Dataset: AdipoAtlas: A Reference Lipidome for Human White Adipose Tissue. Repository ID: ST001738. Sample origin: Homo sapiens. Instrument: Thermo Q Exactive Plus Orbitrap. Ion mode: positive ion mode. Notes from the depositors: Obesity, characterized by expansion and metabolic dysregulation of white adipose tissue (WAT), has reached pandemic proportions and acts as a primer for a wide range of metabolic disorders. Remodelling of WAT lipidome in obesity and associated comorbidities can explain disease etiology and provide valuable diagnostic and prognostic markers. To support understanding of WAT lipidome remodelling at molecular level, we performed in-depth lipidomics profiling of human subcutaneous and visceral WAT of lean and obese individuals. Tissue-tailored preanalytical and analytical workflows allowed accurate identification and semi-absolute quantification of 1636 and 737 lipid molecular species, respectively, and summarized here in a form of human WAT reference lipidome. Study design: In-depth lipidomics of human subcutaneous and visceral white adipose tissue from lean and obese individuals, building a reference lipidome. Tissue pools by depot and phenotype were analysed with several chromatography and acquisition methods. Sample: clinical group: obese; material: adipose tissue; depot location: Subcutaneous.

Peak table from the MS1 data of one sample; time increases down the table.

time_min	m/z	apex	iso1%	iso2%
4.97	834.578	7.8e5	43	16
4.97	403.238	6.1e5	23	38
4.97	746.525	2.5e6	38	11
4.97	790.552	1.6e6	46	13
4.99	404.293	1.9e6	43	-
4.99	628.427	6.6e5	34	-
5.01	540.374	1.3e6	33	6
5.02	702.499	2.5e6	37	-
5.02	584.400	1.0e6	-	-
5.03	214.095	8.8e5	-	-
5.04	496.348	1.1e6	-	-
5.04	545.343	1.0e6	19	-
5.04	480.335	5.0e5	-	-
5.05	214.084	9.8e5	-	-
5.06	544.340	2.6e6	-	-
5.06	458.322	6.2e5	44	-
5.07	658.473	2.6e6	38	9
5.07	364.269	7.4e5	25	-
5.07	556.442	5.5e5	33	-
5.08	452.322	2.3e6	23	-
5.08	408.295	1.8e6	21	-
5.08	615.451	1.0e6	25	-
5.08	369.225	5.5e5	24	-
5.10	614.447	2.9e6	-	-
5.11	424.342	8.0e5	-	-
5.13	100.076	5.8e6	-	-
5.13	570.421	3.8e6	31	7
5.14	104.107	2.1e6	6	-
5.14	527.399	1.4e6	16	-
5.15	372.274	8.7e5	-	-
5.15	512.416	7.0e5	-	-
5.16	320.201	1.8e6	22	-
5.16	468.390	8.4e5	-	-
5.16	316.285	5.1e5	27	-
5.16	403.233	5.0e6	-	-
5.16	526.395	4.6e6	-	-
5.16	426.218	7.2e5	15	-
5.17	441.189	7.4e5	22	-
5.20	425.214	3.2e6	-	-
5.20	404.236	1.1e6	-	-
5.20	448.290	9.7e5	-	-
5.20	329.159	9.1e5	-	-
5.20	722.505	5.4e5	-	-
5.21	520.340	4.3e6	29	5
5.22	219.174	4.3e6	17	-
5.22	424.363	6.6e5	27	-
5.23	678.478	7.5e5	-	-
5.25	118.065	2.1e6	-	-
5.26	333.264	4.1e6	19	-
5.26	377.290	2.2e6	25	-
5.26	634.452	1.1e6	35	8
5.28	358.259	6.4e5	20	-
5.28	380.337	6.0e5	-	-
5.29	146.980	4.2e6	-	-
5.29	378.321	7.9e5	23	-
5.29	311.219	5.0e6	-	-
5.29	590.426	1.4e6	-	-
5.29	355.245	1.0e6	21	-
5.29	228.204	1.0e6	-	-
5.32	289.237	5.2e6	16	2
5.32	306.264	2.2e6	18	-
5.32	312.223	8.8e5	-	-
5.33	324.253	1.4e6	19	-
5.33	334.295	6.4e5	24	-
5.33	327.193	5.4e5	21	-
5.34	502.374	1.6e6	-	-
5.34	546.400	1.6e6	33	-
5.34	228.232	8.3e5	16	-
5.35	272.258	8.5e5	18	-
5.40	458.348	1.7e6	24	3
5.40	503.377	5.1e5	-	-
5.42	271.206	9.3e5	22	-
5.42	598.061	6.1e5	-	-
5.45	261.242	1.8e6	16	-
5.45	278.269	7.5e5	19	-
5.46	370.295	1.8e6	23	-
5.46	414.321	1.5e6	25	-
5.47	394.256	5.0e5	-	-
5.48	326.269	1.0e6	22	-
5.48	172.097	8.9e5	-	-
5.48	597.727	6.0e5	28	-
5.48	372.274	1.5e6	25	-
5.49	214.084	8.7e5	-	-
5.50	554.370	6.0e5	-	-
5.50	569.045	5.1e5	-	-
5.51	583.386	7.5e5	-	-
5.52	553.701	1.1e6	-	-
5.52	568.376	9.6e5	-	-
5.53	214.084	8.6e5	-	-
5.54	539.360	9.1e5	-	-
5.54	583.052	8.8e5	-	-
5.55	799.521	5.9e5	-	-
5.55	278.248	5.3e5	21	-
5.56	554.035	1.1e6	8	-
5.57	733.983	1.1e6	55	-
5.58	102.092	2.8e6	-	-
5.58	755.495	1.3e6	80	-
5.58	711.970	1.2e6	19	-
5.60	568.711	9.0e5	-	-
5.61	350.266	2.6e6	19	-
5.61	689.957	1.2e6	-	-
5.61	539.026	1.2e6	20	-
5.61	777.508	8.3e5	92	-
5.61	214.084	7.8e5	-	-
5.61	366.240	5.0e5	23	-
5.61	310.274	2.6e6	19	-
5.61	733.481	1.4e6	-	-
5.64	668.445	5.1e5	-	-
5.67	711.468	1.6e6	31	-
5.67	524.350	9.9e5	78	-
5.67	284.331	4.9e5	22	-
5.68	141.000	3.2e6	-	-
5.68	214.095	8.2e5	-	-
5.68	509.675	6.3e5	72	-
5.69	214.084	9.8e5	-	-
5.70	623.918	7.2e5	-	-
5.70	510.311	5.2e5	62	-
5.73	689.455	1.5e6	-	-
5.73	645.429	1.3e6	74	-
5.73	623.416	1.3e6	25	-
5.74	326.378	2.8e6	23	2
5.74	488.298	9.3e5	63	-
5.75	146.980	4.3e6	-	-
5.75	667.442	1.6e6	70	-
5.75	690.458	6.2e5	-	-
5.77	228.232	8.4e5	16	-
5.78	466.285	1.5e6	56	-
5.79	214.084	9.2e5	-	-
5.80	311.294	6.9e5	22	-
5.81	444.271	2.0e6	45	-
5.81	870.509	5.9e5	-	-
5.81	422.258	5.3e5	57	-
5.81	510.364	5.1e5	-	-
5.83	304.300	3.1e6	26	2
5.84	826.482	1.8e6	49	-
5.85	298.347	3.0e6	22	-
5.85	601.403	9.5e5	64	-
5.85	579.390	7.7e5	24	-
5.86	557.377	6.4e5	-	-
5.87	100.076	5.6e6	-	-
5.87	466.337	8.5e5	25	-
5.88	496.340	4.0e6	28	5
5.88	546.355	6.2e5	35	-
5.89	782.456	3.5e6	43	-
5.92	738.430	4.5e6	-	-
5.93	214.084	9.3e5	-	-
5.96	739.433	1.9e6	21	-
5.97	336.287	5.7e5	21	-
5.99	214.085	7.7e5	-	-
5.99	422.311	9.8e5	-	-
5.99	314.305	6.5e5	-	-
6.03	220.935	9.3e5	-	-
6.03	482.405	7.7e5	-	-
6.03	329.245	6.4e5	27	-
6.03	526.431	5.5e5	31	-
6.04	289.252	1.2e6	23	-
6.07	403.361	5.4e6	-	-
6.07	400.342	2.8e6	27	3
6.07	214.084	9.0e5	-	-
6.09	226.951	1.3e6	-	-
6.09	228.232	1.2e6	18	-
6.10	146.980	3.9e6	-	-
6.11	404.364	1.3e6	14	-
6.11	402.358	5.5e5	-	-
6.12	378.285	9.1e5	23	-
6.13	146.980	4.1e6	-	-
6.16	438.379	1.0e6	-	-
6.17	518.300	5.3e6	21	9
6.17	146.980	4.0e6	-	-
6.17	530.403	1.4e6	-	-
6.19	226.951	1.2e6	-	-
6.19	308.258	7.2e5	26	-
6.19	275.258	6.0e5	-	-
6.20	273.221	6.6e5	-	-
6.22	394.353	1.3e6	25	-
6.23	529.399	5.1e6	-	-
6.23	512.416	7.9e5	31	-
6.23	570.385	6.4e5	-	-
6.23	551.381	5.6e5	-	-
6.25	146.980	4.2e6	-	-
6.25	474.273	2.1e6	15	11
6.25	548.873	6.2e5	40	-
6.25	184.073	4.9e5	-	-
6.26	468.390	1.3e6	27	-
6.26	334.259	6.9e5	-	-
6.27	146.980	4.2e6	-	-
6.27	548.372	1.0e6	24	-
6.31	289.274	1.6e6	-	-
6.31	519.325	8.3e5	-	-
6.33	424.363	2.1e6	25	-
6.33	526.359	1.5e6	62	-
6.33	586.309	6.2e5	32	-
6.34	426.358	3.8e6	25	-
6.34	518.322	3.2e6	-	-
6.34	352.282	2.6e6	21	2
6.36	330.300	3.7e6	22	-
6.36	504.345	2.0e6	55	-
6.37	214.084	9.8e5	-	-
6.38	141.000	3.5e6	-	-
6.38	305.247	6.9e5	-	-
6.39	380.337	3.1e6	25	-
6.39	482.332	2.3e6	53	-
6.39	363.310	9.1e5	-	-
6.40	214.085	7.0e5	-	-
6.42	100.076	5.3e6	-	-
6.43	460.319	2.3e6	48	-
6.43	379.238	8.4e5	29	-
6.43	902.604	5.0e5	50	19
6.44	319.284	2.7e6	20	-
6.44	506.361	7.3e5	20	-
6.44	336.326	6.4e5	-	-
6.45	336.311	4.2e6	21	-
6.45	438.306	1.5e6	12	-
6.45	484.348	1.1e6	51	-
6.47	146.980	4.0e6	-	-
6.47	377.267	7.6e5	-	-
6.47	858.578	7.6e5	42	16
6.48	438.808	8.6e5	-	-
6.50	292.284	3.0e6	19	-
6.50	376.263	3.0e6	-	-
6.53	462.335	1.5e6	56	-
6.53	814.552	1.1e6	43	11
6.53	416.293	6.9e5	45	-
6.54	770.525	9.6e5	46	13
6.54	439.303	5.9e5	-	-
6.56	551.381	4.9e6	27	4
6.56	146.980	4.1e6	-	-
6.56	528.393	2.4e6	-	-
6.56	619.368	8.2e5	39	-
6.56	358.295	7.1e5	-	-
6.56	567.355	5.7e5	30	-
6.58	214.095	8.9e5	15	-
6.59	118.065	2.2e6	-	-
6.59	440.322	1.5e6	44	-
6.60	146.980	3.8e6	-	-
6.60	367.245	7.6e5	25	-
6.61	548.301	1.0e6	36	-
6.61	214.084	1.0e6	-	-
6.62	418.308	1.0e6	43	-
6.62	333.300	7.9e5	-	-
6.62	818.583	7.0e5	49	17
6.63	350.326	1.6e6	-	-
6.63	531.274	1.4e6	37	9
6.63	726.499	9.0e5	38	12
6.63	544.337	8.3e5	32	-
6.65	146.980	4.0e6	-	-
6.65	306.300	1.2e6	-	-
6.65	682.473	7.6e5	-	-
6.65	487.352	6.3e5	27	-
6.67	394.295	5.7e5	26	-
6.68	352.321	7.3e5	-	-
6.69	287.237	1.8e6	-	-
6.69	366.264	1.4e6	24	-
6.69	774.557	1.1e6	-	-
6.70	349.237	2.6e6	23	-
6.70	371.219	8.7e5	-	-
6.72	324.290	1.6e6	23	-
6.72	302.245	6.1e5	-	-
6.73	214.084	8.8e5	-	-
6.74	360.362	1.1e6	29	-
6.75	364.282	2.0e6	18	-
6.75	730.531	1.2e6	44	-
6.75	114.092	1.2e6	-	-
6.76	100.076	5.9e6	-	-
6.76	686.504	1.5e6	-	-
6.80	568.405	6.0e5	33	-
6.80	687.508	5.1e5	-	-
6.81	351.250	5.5e5	18	-
6.82	146.980	4.4e6	-	-
6.82	214.084	9.9e5	-	-
6.85	642.478	1.4e6	42	-
6.89	480.353	9.6e5	-	-
6.90	214.084	1.0e6	-	-
6.91	598.452	1.7e6	37	-
6.93	436.327	7.2e5	26	-
6.94	102.092	2.9e6	-	-
6.94	403.305	1.2e6	26	-
6.94	448.363	5.6e5	25	-
6.95	171.138	2.7e6	12	-
6.95	555.430	6.6e5	19	-
6.97	554.426	2.1e6	-	-
6.98	214.084	9.5e5	-	-
7.02	510.400	2.8e6	-	-
7.06	424.263	4.5e6	31	6
7.06	146.980	4.4e6	-	-
7.06	103.956	1.4e6	-	-
7.06	511.403	7.5e5	17	-
7.06	328.321	5.9e5	25	-
7.06	401.266	5.4e5	26	-
7.06	350.303	5.4e5	33	-
7.07	285.221	5.6e5	26	-
7.08	480.345	4.2e6	26	-
7.08	577.720	5.6e5	-	-
7.11	466.374	3.8e6	26	4
7.11	340.285	5.7e5	23	-
7.13	214.084	9.4e5	-	-
7.14	380.277	6.8e5	23	-
7.14	563.045	5.5e5	-	-
7.17	422.347	4.0e6	23	3
7.18	405.321	6.3e5	26	-
7.19	440.410	2.6e6	-	-
7.21	441.413	8.2e5	15	-
7.22	548.369	5.7e5	84	-
7.25	378.321	4.1e6	21	3
7.25	401.341	6.8e5	34	-
7.25	769.510	5.0e5	85	-
7.26	361.295	1.3e6	-	-
7.30	482.360	1.3e6	-	-
7.31	255.232	1.4e6	20	-
7.31	747.497	6.0e5	82	-
7.31	427.357	5.4e5	32	-
7.32	485.360	6.0e5	41	-
7.34	214.084	9.9e5	-	-
7.34	339.251	2.6e6	21	-
7.34	317.269	2.3e6	22	-
7.34	377.266	1.8e6	23	-
7.34	334.295	1.4e6	18	-
7.34	270.279	1.2e6	25	-
7.34	506.361	7.8e5	26	-
7.34	725.484	7.1e5	90	-
7.34	703.972	5.4e5	45	-
7.38	400.306	6.8e5	-	-
7.40	177.055	1.2e6	-	-
7.40	159.011	7.6e5	-	-
7.40	681.959	5.9e5	-	-
7.40	675.466	1.4e6	-	-
7.40	703.471	6.8e5	-	-
7.41	679.418	3.7e6	43	-
7.41	695.392	3.2e6	-	-
7.41	102.092	2.5e6	-	-
7.41	466.425	5.7e5	-	-
7.41	702.493	5.3e5	45	13
7.42	214.084	1.1e6	-	-
7.43	674.462	3.0e6	-	-
7.44	100.076	5.6e6	-	-
7.44	256.263	1.3e6	-	-
7.45	696.395	1.3e6	-	-
7.45	681.458	6.8e5	35	-
7.46	659.445	6.3e5	69	-
7.46	350.326	5.0e5	21	-
7.48	141.000	3.5e6	-	-
7.51	214.084	1.0e6	-	-
7.51	216.923	5.5e5	-	-
7.53	301.293	4.9e5	-	-
7.53	508.376	6.6e5	33	-
7.53	637.432	5.4e5	71	-
7.54	322.272	9.2e5	22	-
7.55	306.300	5.4e5	-	-
7.56	300.290	2.4e6	-	-
7.57	289.274	7.3e5	25	-
7.59	220.934	1.0e6	-	-
7.60	100.076	5.8e6	-	-
7.63	269.226	1.5e6	22	-
7.66	141.000	3.2e6	-	-
7.67	214.084	9.2e5	-	-
7.72	118.065	2.2e6	-	-
7.72	214.084	9.6e5	-	-
7.73	159.011	7.9e5	8	-
7.74	223.096	6.5e5	-	-
7.79	100.076	5.4e6	-	-
7.79	146.980	4.6e6	-	-
7.80	214.085	8.8e5	-	-
7.80	172.115	5.6e5	10	-
7.85	223.096	6.1e5	-	-
7.86	118.065	2.1e6	-	-
7.86	214.084	8.5e5	-	-
7.87	214.095	8.0e5	-	-
7.87	159.011	7.8e5	-	-
7.91	100.076	5.4e6	-	-
7.91	103.956	1.3e6	-	-
7.91	214.084	9.0e5	-	-
7.91	146.980	4.5e6	-	-
7.91	326.305	1.2e6	-	-
7.91	214.095	1.0e6	9	-
7.92	354.337	7.2e5	27	-
7.92	360.311	6.4e5	23	-
7.95	382.293	5.7e5	-	-
7.97	214.084	8.4e5	-	-
7.97	562.387	6.8e5	64	-
7.97	121.966	7.5e5	-	-
8.04	214.084	9.8e5	-	-
8.05	146.980	4.6e6	-	-
8.06	540.374	7.8e5	62	-
8.07	716.473	1.8e6	47	12
8.07	721.428	1.2e6	42	12
8.08	737.402	1.2e6	46	8
8.08	518.361	1.2e6	54	-
8.08	428.373	9.9e5	-	-
8.11	100.076	5.8e6	-	-
8.11	524.371	2.0e6	29	-
8.11	430.389	7.4e5	-	-
8.12	496.348	1.2e6	-	-
8.16	400.379	6.7e5	-	-
8.17	496.850	6.1e5	43	-
8.17	145.986	5.2e5	-	-
8.17	159.011	8.6e5	-	-
8.21	354.300	4.8e6	22	3
8.21	504.441	3.8e6	35	6
8.22	394.293	5.1e6	24	3
8.23	474.335	1.3e6	50	-
